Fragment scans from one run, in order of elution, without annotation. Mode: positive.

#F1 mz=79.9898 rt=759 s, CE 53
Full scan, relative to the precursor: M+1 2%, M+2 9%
{"mz": [57.4350], "height": [999]}

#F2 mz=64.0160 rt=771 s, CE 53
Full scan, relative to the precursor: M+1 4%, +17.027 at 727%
{"mz": [64.0185,57.5687,51.8080], "height": [999,531,517]}

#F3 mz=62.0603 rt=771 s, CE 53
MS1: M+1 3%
{"mz": [62.0603,50.5883,59.2405], "height": [999,26,25]}

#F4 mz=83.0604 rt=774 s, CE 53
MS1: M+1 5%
{"mz": [83.0605,54.5471], "height": [999,404]}

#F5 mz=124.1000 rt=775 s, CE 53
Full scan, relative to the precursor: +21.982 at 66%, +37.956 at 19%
{"mz": [77.0913,59.0681,92.0005,92.0059,114.1235,61.0649,81.0530,119.9103], "height": [999,332,116,95,73,69,68,62]}

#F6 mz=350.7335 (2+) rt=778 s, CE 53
{"mz": [86.0965,72.0809,488.3078,185.1650,350.7337,84.0809,213.1600,84.0445,55.0545,359.2652], "height": [999,508,493,356,320,319,300,207,127,117]}

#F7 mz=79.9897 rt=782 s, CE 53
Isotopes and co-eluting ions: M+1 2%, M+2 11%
{"mz": [52.0184], "height": [999]}

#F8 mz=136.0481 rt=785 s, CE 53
{"mz": [119.0356,91.0544,92.0243,82.1112], "height": [999,502,408,177]}

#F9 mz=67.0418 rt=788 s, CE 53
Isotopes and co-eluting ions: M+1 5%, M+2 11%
{"mz": [64.7903,62.8017], "height": [999,900]}

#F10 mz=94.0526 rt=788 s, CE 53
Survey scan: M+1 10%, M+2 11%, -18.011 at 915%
{"mz": [52.0186,71.5085,74.7740,56.8781], "height": [999,628,598,554]}

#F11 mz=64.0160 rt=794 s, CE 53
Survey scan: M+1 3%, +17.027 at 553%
{"mz": [64.0185], "height": [999]}

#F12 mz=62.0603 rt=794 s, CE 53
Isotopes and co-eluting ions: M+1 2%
{"mz": [62.0603,59.6181,55.4962,55.1187], "height": [999,34,33,30]}

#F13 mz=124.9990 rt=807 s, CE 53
{"mz": [78.0674,60.0567,84.0446,92.0020], "height": [999,838,413,296]}

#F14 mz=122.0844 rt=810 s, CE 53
{"mz": [75.0757,105.0700,122.0845,79.0545,95.0496,58.9954,103.0547,92.0046], "height": [999,239,176,32,30,26,25,21]}

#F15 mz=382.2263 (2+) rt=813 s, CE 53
{"mz": [382.2269,84.0809,110.0714,70.0653,129.1024,156.0770,83.0605,169.1338,56.0499,93.0451], "height": [999,882,561,517,342,292,131,128,104,83]}

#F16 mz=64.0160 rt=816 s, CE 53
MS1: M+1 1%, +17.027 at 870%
{"mz": [64.0182,51.4138], "height": [999,512]}

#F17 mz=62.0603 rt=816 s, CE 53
{"mz": [62.0603,58.8661,57.2111,50.0410,57.1423,59.9902], "height": [999,43,34,32,31,30]}

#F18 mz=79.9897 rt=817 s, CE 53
{"mz": [57.9200,65.2984], "height": [999,935]}

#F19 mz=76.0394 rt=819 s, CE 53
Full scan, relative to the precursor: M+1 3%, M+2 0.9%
{"mz": [58.0655,76.0395], "height": [999,274]}

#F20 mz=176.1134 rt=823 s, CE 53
{"mz": [129.1047,111.0812,98.0780,85.0743,101.0693,70.0653,92.0020,100.0934,69.9901,157.0924], "height": [999,388,71,54,48,43,43,37,35,34]}

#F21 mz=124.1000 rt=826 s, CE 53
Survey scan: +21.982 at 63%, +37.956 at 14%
{"mz": [77.0912,59.0680,83.0608,100.1255], "height": [999,408,133,103]}

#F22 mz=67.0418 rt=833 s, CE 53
{"mz": [53.3593,62.3461,50.0743], "height": [999,977,940]}

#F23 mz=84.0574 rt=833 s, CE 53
{"mz": [56.0498,79.7048,54.4501,52.4986,53.1788], "height": [999,374,358,322,302]}

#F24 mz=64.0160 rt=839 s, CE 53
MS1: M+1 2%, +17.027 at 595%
{"mz": [64.0185,51.1695,55.7962], "height": [999,799,742]}

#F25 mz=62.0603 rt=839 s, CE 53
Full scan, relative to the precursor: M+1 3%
{"mz": [62.0603,60.1982,50.4193,59.5549], "height": [999,34,34,30]}

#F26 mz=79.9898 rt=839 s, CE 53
{"mz": [80.0495,80.0364], "height": [999,408]}

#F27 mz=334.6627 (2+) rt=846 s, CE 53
{"mz": [110.0714,334.6635,70.0653,84.0809,83.0605,56.0498,93.0449,248.1380,358.2083,61.0110], "height": [999,799,624,580,273,190,174,156,99,85]}

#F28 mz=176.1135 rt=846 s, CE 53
{"mz": [129.1047,111.0813,98.0778,101.0694,92.0019,85.0745,57.0699], "height": [999,489,91,87,60,50,34]}

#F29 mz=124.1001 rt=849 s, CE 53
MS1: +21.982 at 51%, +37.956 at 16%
{"mz": [77.0913,59.0681,92.0011,92.0062,81.0529], "height": [999,344,155,144,107]}

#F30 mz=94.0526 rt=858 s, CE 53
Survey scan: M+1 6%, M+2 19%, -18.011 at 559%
{"mz": [52.0186,70.6646,70.9826,54.7298], "height": [999,599,538,483]}

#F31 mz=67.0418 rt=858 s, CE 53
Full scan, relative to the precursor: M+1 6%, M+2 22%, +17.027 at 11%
{"mz": [67.0293,66.0340], "height": [999,579]}

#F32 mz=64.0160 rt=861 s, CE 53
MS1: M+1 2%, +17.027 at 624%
{"mz": [64.0184,56.7060,57.7411,56.9991], "height": [999,355,347,325]}

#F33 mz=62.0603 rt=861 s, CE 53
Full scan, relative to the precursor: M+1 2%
{"mz": [62.0603,50.5828], "height": [999,35]}

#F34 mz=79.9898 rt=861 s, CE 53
{"mz": [52.0186,51.6205,65.9826,63.0750,72.6510], "height": [999,900,890,818,682]}

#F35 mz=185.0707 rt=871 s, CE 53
{"mz": [98.9843,87.0998,125.0000,126.0034,72.0764,61.0845,71.0731,60.0811,57.0532,59.0688], "height": [999,987,541,353,328,130,104,101,67,57]}

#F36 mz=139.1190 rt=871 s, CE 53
{"mz": [92.1103,74.0867,122.0682,92.0019,70.0324,56.0798], "height": [999,132,121,118,66,59]}

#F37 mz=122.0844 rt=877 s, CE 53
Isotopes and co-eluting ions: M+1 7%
{"mz": [75.0757,105.0701,122.0847,58.9953,95.0493,79.0543,76.0216,105.0370,103.0545,92.0041], "height": [999,407,176,52,45,43,32,32,30,29]}

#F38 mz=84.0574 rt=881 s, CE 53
{"mz": [56.0499,84.0555], "height": [999,359]}

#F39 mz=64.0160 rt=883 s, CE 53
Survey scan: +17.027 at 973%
{"mz": [64.0184,50.8671,56.2122], "height": [999,566,507]}

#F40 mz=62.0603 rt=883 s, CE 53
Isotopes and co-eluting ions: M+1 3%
{"mz": [62.0603,50.7482], "height": [999,47]}

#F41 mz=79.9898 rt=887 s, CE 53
{"mz": [73.3282,58.8652], "height": [999,897]}

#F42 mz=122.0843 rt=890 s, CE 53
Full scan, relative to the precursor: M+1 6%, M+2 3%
{"mz": [77.0913,59.0679,92.0030,102.9905,81.0527], "height": [999,259,123,85,80]}

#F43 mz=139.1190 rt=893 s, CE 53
{"mz": [92.1103,74.0866,81.0447,121.0399,122.0687,80.9396,79.0766,58.0355], "height": [999,119,109,85,70,62,51,48]}

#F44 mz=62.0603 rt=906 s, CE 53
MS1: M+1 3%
{"mz": [62.0603,55.3557,58.0356,55.2038], "height": [999,51,46,45]}

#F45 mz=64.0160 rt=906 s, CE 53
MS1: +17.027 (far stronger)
{"mz": [64.0184,55.2935,57.1444], "height": [999,334,322]}

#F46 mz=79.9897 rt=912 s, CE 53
{"mz": [54.1501], "height": [999]}

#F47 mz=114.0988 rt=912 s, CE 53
{"mz": [86.0714,104.0818,72.0445], "height": [999,267,212]}

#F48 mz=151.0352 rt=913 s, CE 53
{"mz": [112.0508,92.0028,114.2800,142.3558,140.7992,60.6289,74.4123,59.9421], "height": [999,588,419,361,358,355,320,301]}

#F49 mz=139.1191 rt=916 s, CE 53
{"mz": [92.1103,122.0687,74.0868,121.0400], "height": [999,187,167,127]}

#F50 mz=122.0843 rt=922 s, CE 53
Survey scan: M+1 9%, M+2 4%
{"mz": [77.0913,59.0679,81.0528,77.5692,50.1258], "height": [999,277,106,87,55]}

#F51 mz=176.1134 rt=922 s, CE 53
{"mz": [129.1047,111.0810,92.0033,101.0691,85.0740,176.1140,92.1096,104.0929], "height": [999,279,88,77,68,59,51,48]}

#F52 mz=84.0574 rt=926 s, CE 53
{"mz": [56.0498,75.0706,66.0079,75.9810], "height": [999,455,416,385]}

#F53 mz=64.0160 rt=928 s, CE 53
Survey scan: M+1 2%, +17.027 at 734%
{"mz": [64.0185,60.6876,59.2186], "height": [999,352,318]}

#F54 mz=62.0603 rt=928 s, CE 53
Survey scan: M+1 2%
{"mz": [62.0604,55.9547], "height": [999,38]}

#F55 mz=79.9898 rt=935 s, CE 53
{"mz": [76.5023,59.7320,67.1346,53.4318,70.7394,54.2354], "height": [999,899,862,777,709,706]}

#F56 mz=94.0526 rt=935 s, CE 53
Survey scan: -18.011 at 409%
{"mz": [89.9953,91.7498,80.1093,51.7776], "height": [999,966,825,719]}

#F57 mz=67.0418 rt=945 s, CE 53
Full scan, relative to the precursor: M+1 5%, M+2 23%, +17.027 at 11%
{"mz": [51.7576,63.2544,57.5124,61.2413,65.2169], "height": [999,884,792,783,763]}

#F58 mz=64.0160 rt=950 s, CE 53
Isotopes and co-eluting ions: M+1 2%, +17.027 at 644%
{"mz": [64.0184,61.4224,56.1370], "height": [999,622,540]}

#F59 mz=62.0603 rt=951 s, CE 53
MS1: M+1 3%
{"mz": [62.0603,55.5765], "height": [999,41]}

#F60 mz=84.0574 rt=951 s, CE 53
{"mz": [56.0498,66.0743], "height": [999,699]}

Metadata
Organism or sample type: Mus musculus
Instrument: Thermo Q Exactive Orbitrap
Preparation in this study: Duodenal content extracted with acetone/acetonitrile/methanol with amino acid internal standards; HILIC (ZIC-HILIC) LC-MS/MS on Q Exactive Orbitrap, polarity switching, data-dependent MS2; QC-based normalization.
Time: 4 h after injection
Treatment: vehicle (saline)
Material: duodenum intestinal content
Run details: chromatography: HILIC; Merck SeQuant ZIC-HILIC (150 x 2.1 mm, 5 µm); treatment group: Vehicle
Title: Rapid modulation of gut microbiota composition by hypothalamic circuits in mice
